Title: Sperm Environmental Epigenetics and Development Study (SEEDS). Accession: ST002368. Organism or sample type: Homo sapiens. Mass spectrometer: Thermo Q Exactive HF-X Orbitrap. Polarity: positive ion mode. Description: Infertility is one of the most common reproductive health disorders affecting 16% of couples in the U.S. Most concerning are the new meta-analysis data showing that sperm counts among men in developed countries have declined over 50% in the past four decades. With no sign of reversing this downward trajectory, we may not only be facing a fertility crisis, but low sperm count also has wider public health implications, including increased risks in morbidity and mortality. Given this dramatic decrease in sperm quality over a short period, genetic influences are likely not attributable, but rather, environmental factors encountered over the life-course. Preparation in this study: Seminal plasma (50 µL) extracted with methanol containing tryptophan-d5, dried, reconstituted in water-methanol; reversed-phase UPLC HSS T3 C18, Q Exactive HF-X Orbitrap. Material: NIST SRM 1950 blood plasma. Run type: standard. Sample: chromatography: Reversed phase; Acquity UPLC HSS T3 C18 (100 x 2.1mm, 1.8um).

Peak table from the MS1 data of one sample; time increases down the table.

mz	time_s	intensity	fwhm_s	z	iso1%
125.0027	131	3.9e5	35	-	-
232.9592	131	1.9e5	96	-	-
179.0002	131	1.8e5	44	-	-
185.9280	131	1.7e5	33	-	-
128.9867	131	1.7e5	21	-	-
209.9281	131	1.5e5	12	-	-
106.9427	131	1.3e5	17	-	-
107.0009	131	1.3e5	21	-	-
122.9386	131	1.3e5	27	-	-
218.1388	132	9.2e6	6	-	-
161.0122	132	2.7e6	75	-	-
164.9483	132	2.6e6	82	-	-
123.9456	132	1.8e6	82	-	-
130.9820	132	1.4e6	26	-	-
138.9538	132	1.2e6	82	-	-
213.9228	132	9.3e5	36	-	-
88.9526	132	5.0e5	126	-	-
135.9565	132	3.7e5	71	-	-
89.9400	132	3.5e5	201	-	-
190.9963	132	3.1e5	60	-	-
86.9928	132	2.5e5	90	-	-
196.9201	132	2.3e5	88	-	-
188.9883	132	1.9e5	39	-	-
248.9007	132	1.6e5	11	-	-
183.9123	132	1.6e5	30	-	-
129.0660	134	3.7e6	6	-	-
138.9915	134	8.0e5	11	-	-
126.0551	134	6.1e5	11	-	-
174.9852	134	1.9e5	30	-	-
101.1074	134	1.2e5	34	-	-
127.0868	134	1.1e5	14	-	-
176.9846	135	2.6e6	405	-	-
241.1548	135	4.2e5	24	-	-
125.0598	135	1.7e5	57	-	-
189.0072	137	1.2e7	6	-	-
204.9795	137	1.1e7	6	-	-
127.0368	137	7.3e6	6	1	3
149.0188	137	5.3e6	6	-	-
207.0177	137	5.1e6	6	-	-
221.9823	137	1.4e6	6	-	-
235.9979	137	1.3e6	5	-	-
158.9741	137	8.6e5	8	-	-
221.0334	137	8.1e5	5	-	-
189.9925	137	6.2e5	8	-	-
130.9792	137	6.1e5	8	-	-
213.0238	137	5.8e5	6	-	-
107.0524	137	5.5e5	8	-	-
202.9842	137	5.4e5	5	-	-
175.9769	137	5.3e5	9	-	-
199.0082	137	3.1e5	8	-	-
185.0290	137	2.4e5	26	-	-
217.9878	137	1.9e5	20	-	-
167.0680	137	1.3e5	23	-	-
120.0657	137	1.2e5	46	-	-
195.0993	137	1.2e5	12	-	-
134.1177	138	7.3e6	8	-	-
271.9646	138	1.8e5	9	-	-
73.0649	140	1.2e7	9	-	-
223.0695	140	1.7e5	23	-	-
148.0395	140	1.2e5	34	-	-
126.9870	140	1.2e5	18	-	-
116.9860	141	8.0e6	11	-	-
134.9966	141	6.1e6	77	-	-
128.1072	141	1.7e5	79	-	-
153.0912	141	1.3e5	26	-	-
118.9427	143	7.3e6	24	-	-
189.0007	143	3.4e5	117	-	-
96.0445	143	3.1e5	287	-	-
153.9672	143	1.6e5	79	-	-
223.0699	143	1.6e5	15	-	-
84.9598	145	1.2e7	6	-	-
172.9926	145	2.2e6	8	-	-
130.9654	145	1.9e6	146	-	-
111.0234	145	1.8e6	175	-	-
141.0140	145	7.4e5	136	-	-
178.9751	145	2.1e5	123	-	-
90.0373	145	1.1e5	11	-	-
144.9976	146	3.0e6	50	-	-
194.9951	146	1.0e5	8	-	-
150.9651	148	2.5e5	38	-	-
163.9727	148	1.4e5	29	-	-
107.9731	148	1.3e5	35	-	-
158.1177	148	1.0e5	12	-	-
134.1176	149	1.1e7	34	-	-
134.9965	149	8.6e6	8	-	-
159.0133	149	5.4e6	89	-	-
154.0476	149	3.9e6	5	-	-
139.0183	149	8.9e5	175	-	-
137.9612	149	5.0e5	167	-	-
193.0022	149	2.9e5	81	-	-
132.0658	149	2.7e5	66	-	-
248.9673	149	1.6e5	72	-	-
255.9332	149	1.1e5	21	-	-
88.1122	151	8.4e5	122	-	-
248.9006	151	1.6e5	47	-	-
108.0443	151	1.3e5	31	-	-
160.0758	152	5.4e5	8	-	-
157.0838	152	5.1e5	8	-	-
231.0839	152	4.4e5	6	-	-
192.9724	152	2.6e5	297	-	-
168.0633	154	2.3e6	6	-	-
146.0813	154	8.5e5	6	-	-
120.0199	154	1.5e5	50	-	-
113.0234	155	6.5e5	58	-	-
167.0316	155	3.6e5	8	-	-
155.0685	155	1.8e5	30	-	-
104.9483	155	1.6e5	61	-	-
150.9724	155	1.4e5	15	-	-
223.0699	155	1.4e5	15	-	-
136.9533	157	7.1e6	26	-	-
153.0660	157	3.8e6	6	-	-
154.0500	157	1.3e6	6	-	-
154.9648	157	7.5e5	221	-	-
130.9820	157	6.6e5	11	-	-
82.0264	157	1.9e5	81	-	-
161.1286	157	1.5e5	46	-	-
75.0999	157	1.3e5	24	-	-
84.9597	158	1.1e7	32	1	1
173.0786	158	3.7e6	8	-	-
187.0082	158	1.8e6	266	-	-
179.0228	158	8.5e5	228	-	-
294.1546	158	5.8e5	9	-	-
167.0132	158	5.0e5	137	-	-
276.1442	158	4.6e5	9	-	-
152.9473	158	1.1e5	26	-	-
140.0339	158	1.1e5	12	-	-
201.0734	160	2.0e6	4	-	-
153.0072	160	5.6e5	23	-	-
179.9920	160	2.9e5	204	-	-
188.0081	160	1.6e5	69	-	-
170.9797	160	1.4e5	23	-	-
120.9809	161	1.0e7	11	-	-
134.9965	161	1.0e7	12	-	-
178.9639	161	1.9e6	147	-	-
154.0693	161	1.6e6	4	-	-
148.9738	161	1.2e6	125	-	-
163.0027	161	2.6e5	298	-	-
185.0129	161	2.3e5	255	-	-
184.0405	161	2.0e5	6	-	-
182.9904	161	1.5e5	17	-	-
162.0584	163	9.8e6	7	1	5
145.0320	163	1.9e6	6	-	-
126.0550	163	5.1e5	11	-	-
144.0014	163	2.4e5	75	-	-
226.9515	164	2.3e5	89	-	-
105.0700	164	1.3e5	69	-	-
258.9016	164	1.2e5	29	-	-
150.0269	164	1.1e5	15	-	-
179.0680	164	1.1e5	14	-	-
130.9820	167	5.9e5	43	-	-
481.8906	167	2.2e5	80	-	-
163.9803	167	1.7e5	15	-	-
140.0708	167	1.6e5	122	-	-
116.9882	167	1.6e5	12	-	-
117.1023	167	1.3e5	23	-	-
120.0558	167	1.3e5	27	-	-
153.0071	169	6.4e5	9	-	-
181.0497	169	2.6e5	35	-	-
194.1177	170	5.9e5	43	-	-
157.0473	170	2.9e5	8	-	-
119.0217	170	2.0e5	79	-	-
143.0816	170	1.1e5	12	-	-
134.9965	172	1.2e7	11	-	-
149.0123	172	5.2e6	20	-	-
209.9822	172	2.2e5	183	-	-
118.1252	172	1.6e5	15	-	-
139.0367	173	7.3e6	5	-	-
99.0441	173	4.0e6	6	-	-
155.0316	173	1.6e6	6	-	-
102.1278	173	1.4e6	47	-	-
189.0072	173	2.8e5	24	-	-
166.0481	173	1.9e5	9	-	-
125.0591	173	1.3e5	12	-	-
103.0615	173	1.2e5	11	-	-
159.0133	175	6.2e6	44	-	-
169.0472	175	5.6e6	6	-	-
122.9740	175	2.4e6	143	-	-
172.9926	175	1.0e6	31	-	-
121.0077	175	8.4e5	289	-	-
156.0423	175	7.3e5	41	-	-
135.9819	175	6.0e5	224	-	-
231.9697	175	4.2e5	192	-	-
147.0649	175	2.7e5	14	-	-
93.0128	175	2.7e5	322	-	-
105.9639	175	1.6e5	49	-	-
182.9903	175	1.5e5	9	-	-
183.0629	175	1.2e5	9	-	-
152.9694	176	2.0e6	217	-	-
119.0191	176	1.1e6	183	-	-
133.9617	176	4.6e5	543	-	-
116.1435	176	3.4e5	58	-	-
139.0480	176	2.2e5	145	-	-
369.3517	176	1.3e5	73	-	-
176.9686	176	1.3e5	30	-	-
187.0401	178	7.8e5	6	-	-
126.0551	178	5.4e5	24	-	-
242.9292	178	1.7e5	58	-	-
154.0486	178	1.1e5	18	-	-
152.9731	180	1.9e5	108	-	-
197.0061	180	1.8e5	29	-	-
121.0165	180	1.6e5	58	-	-
162.0156	180	1.5e5	58	-	-
223.0701	181	1.6e5	26	-	-
131.0340	181	1.2e5	8	-	-
94.0652	183	2.5e6	5	-	-
136.0759	183	2.4e6	5	-	-
146.0602	183	1.6e6	5	-	-
187.0578	183	1.5e6	6	-	-
140.1048	183	1.4e5	41	-	-
90.0373	183	1.3e5	15	-	-
150.0268	183	1.1e5	15	-	-
84.9598	184	1.0e7	14	-	-
104.9635	184	6.0e6	24	-	-
181.9873	184	4.4e6	249	-	-
161.0122	184	3.2e6	53	-	-
101.0598	184	1.7e6	6	-	-
141.0523	184	1.3e6	6	-	-
153.9925	184	8.6e5	143	-	-
150.9653	184	1.8e5	20	-	-
174.9758	184	1.7e5	29	-	-
210.1126	184	1.5e5	26	-	-
143.0703	184	1.5e5	17	-	-
149.0123	186	7.9e6	14	-	-
161.0186	186	2.0e6	6	-	-
130.9632	186	1.3e6	550	-	-
216.9795	186	1.1e6	11	-	-
117.9349	186	2.4e5	359	-	-
195.0993	186	1.5e5	21	-	-
108.0430	186	1.4e5	46	-	-
113.0233	187	3.4e5	12	-	-
137.0296	187	1.8e5	58	-	-
107.0018	187	1.3e5	24	-	-
414.2697	187	1.2e5	41	-	-
75.0999	187	1.1e5	6	-	-
164.9886	189	2.0e5	21	-	-
151.0453	189	1.4e5	23	-	-
157.1226	189	1.2e5	15	-	-
127.0504	190	1.3e6	6	-	-
110.0602	192	2.3e6	6	-	-
120.0446	192	5.9e5	9	-	-
108.0445	192	2.2e5	6	-	-
157.0133	193	3.6e5	6	-	-
106.0265	195	5.1e5	305	-	-
164.9880	195	2.3e5	31	-	-
181.0492	195	1.8e5	14	-	-
182.9907	195	1.5e5	9	-	-
121.0286	195	1.4e5	12	-	-
217.0320	195	1.4e5	14	-	-
158.0966	195	1.3e5	9	-	-
137.0009	195	1.2e5	23	-	-
173.0289	196	1.0e7	44	-	-
149.0123	196	1.0e7	11	-	-
171.0629	196	3.0e5	29	-	-
134.0356	196	1.6e5	29	-	-
170.9781	196	1.4e5	24	-	-
176.1283	198	3.2e5	31	-	-
126.0276	198	1.7e5	75	-	-
119.9805	198	1.1e5	23	-	-
149.0028	199	1.8e6	233	-	-
163.9726	199	1.9e5	31	-	-
107.0491	201	1.0e6	4	-	-
106.9638	201	3.8e5	49	-	-
84.9597	202	1.0e7	11	-	-
141.0523	202	8.9e6	4	-	-
120.0833	202	4.9e6	4	-	-
166.0904	202	4.8e6	5	-	-
167.0563	202	3.3e6	4	-	-
123.0442	202	8.5e5	45	-	-
126.0551	202	6.1e5	13	-	-
297.0461	202	2.6e5	37	-	-
192.1384	202	2.3e5	38	-	-
160.1334	202	2.1e5	93	-	-
140.1153	202	2.0e5	291	-	-
154.1228	202	1.9e5	22	-	-
122.9296	202	1.9e5	119	-	-
106.9791	202	1.7e5	104	-	-
95.0492	203	9.7e6	5	-	-
166.0820	203	9.4e6	5	-	-
104.0576	203	6.3e6	4	-	-
168.0905	203	5.4e6	5	-	-
210.0502	203	5.2e6	5	-	-
189.0716	203	4.6e6	4	-	-
93.0700	203	4.4e6	5	-	-
166.0726	203	3.7e6	5	-	-
94.0414	203	3.4e6	5	-	-
166.0917	203	3.1e6	5	-	-
109.0649	203	2.8e6	5	-	-
135.0805	203	2.2e6	5	-	-
121.0649	203	2.1e6	5	-	-
166.0802	203	2.1e6	5	-	-
79.0543	203	2.0e6	5	-	-
105.0700	203	1.6e6	5	-	-
120.9790	203	6.3e5	28	-	-
238.0826	203	3.6e5	31	-	-
241.0379	203	2.7e5	183	-	-
160.0165	203	2.4e5	149	-	-
218.9800	203	2.3e5	237	-	-
148.0394	203	1.6e5	34	-	-
139.0367	205	8.7e5	17	-	-
193.0159	205	1.7e5	113	-	-
176.9746	205	1.1e5	13	-	-
189.0008	207	1.6e5	24	-	-
155.1068	207	1.4e5	27	-	-
90.0373	207	1.3e5	11	-	-
104.9635	209	5.6e6	165	-	-
143.0341	209	1.0e6	127	-	-
82.0264	209	1.8e5	121	-	-
135.9566	209	1.7e5	56	-	-
161.0122	210	3.2e6	18	-	-
125.0235	210	9.8e5	6	-	-
126.0551	210	4.7e5	11	-	-
217.9540	210	1.4e5	32	-	-
119.0341	210	1.3e5	9	-	-
75.0999	210	1.3e5	18	-	-
152.0707	212	2.3e6	6	-	-
127.0748	212	2.7e5	31	-	-
122.0577	213	1.1e7	8	-	-
143.0694	213	2.8e5	15	-	-
101.1074	213	1.2e5	18	-	-
121.0286	213	1.2e5	21	-	-
166.9849	218	3.8e6	49	-	-
143.0693	218	2.2e5	31	-	-
189.0050	218	1.3e5	18	-	-
159.0133	219	6.1e6	64	-	-
90.9768	219	1.7e6	438	-	-
122.0966	219	1.1e6	72	-	-
226.9516	219	1.8e5	127	-	-
133.1054	219	1.5e5	32	-	-
134.0715	219	1.1e5	14	-	-
157.0837	221	1.7e6	6	-	-
157.0180	221	7.1e5	222	-	-
123.0441	221	6.7e5	11	-	-
225.0732	221	1.9e5	31	-	-
105.9639	221	1.3e5	37	-	-
174.1279	221	1.3e5	20	-	-
173.0245	221	1.3e5	20	-	-
175.9769	221	1.3e5	21	-	-
108.9594	221	1.2e5	20	-	-
103.9737	221	1.2e5	20	-	-
151.9768	221	1.0e5	8	-	-
100.0758	222	1.2e7	6	-	-
122.0578	222	7.4e6	5	-	-
168.0632	222	4.5e6	6	-	-
108.0427	222	1.2e5	32	-	-
154.0476	222	1.1e5	11	-	-
160.9602	222	1.0e5	15	-	-
155.0316	224	5.7e5	9	-	-
139.0732	225	8.0e6	8	-	-
232.1544	225	6.1e6	5	1	13
123.0442	225	7.7e5	27	-	-
113.0234	225	3.3e5	24	-	-
106.9639	225	3.0e5	35	-	-
83.0856	225	1.4e5	49	-	-
107.0524	225	1.4e5	59	-	-
84.9597	227	1.1e7	11	-	-
241.9540	227	1.2e6	566	-	-
236.9905	227	6.7e5	200	-	-
158.0171	227	6.2e5	264	-	-
198.9850	227	5.5e5	306	-	-
203.0163	227	5.0e5	300	-	-
160.0132	227	4.9e5	214	-	-
186.0120	227	2.0e5	197	-	-
153.0911	227	1.4e5	26	-	-
160.0759	227	1.2e5	29	-	-
128.0820	227	1.1e5	17	-	-
126.0551	228	5.0e5	15	-	-
181.0021	228	4.3e5	217	-	-
154.0496	228	2.9e5	8	-	-
143.0704	228	2.3e5	34	-	-
248.9673	228	1.5e5	32	-	-
162.1126	228	1.3e5	17	-	-
179.0002	228	1.3e5	8	-	-
195.0630	230	1.0e6	6	-	-
185.0786	230	4.8e5	5	-	-
155.0704	230	2.0e5	58	-	-
369.3517	230	1.4e5	40	-	-
127.0391	233	8.7e5	26	-	-
152.9473	233	1.5e5	56	-	-
134.1177	235	9.2e6	46	-	-
141.0523	235	3.5e6	6	-	-
155.0316	235	6.3e5	6	-	-
242.9292	235	1.6e5	38	-	-
90.0373	235	1.1e5	15	-	-
126.0551	236	5.1e5	12	-	-
152.9731	236	1.5e5	32	-	-
188.0081	236	1.4e5	34	-	-
143.1068	236	1.4e5	42	-	-
221.9822	236	1.2e5	27	-	-
150.0540	238	2.5e5	9	-	-
166.9850	239	4.6e6	21	-	-
110.0602	239	1.4e6	5	-	-
121.0286	239	1.1e6	6	-	-
125.0712	239	4.5e5	12	-	-
128.1072	239	1.8e5	56	-	-
189.9924	239	1.6e5	52	-	-
173.0331	239	1.2e5	20	-	-
154.0840	241	1.2e6	47	-	-
108.0443	241	3.8e5	9	-	-
135.0029	241	2.3e5	115	-	-
162.0157	241	1.5e5	59	-	-
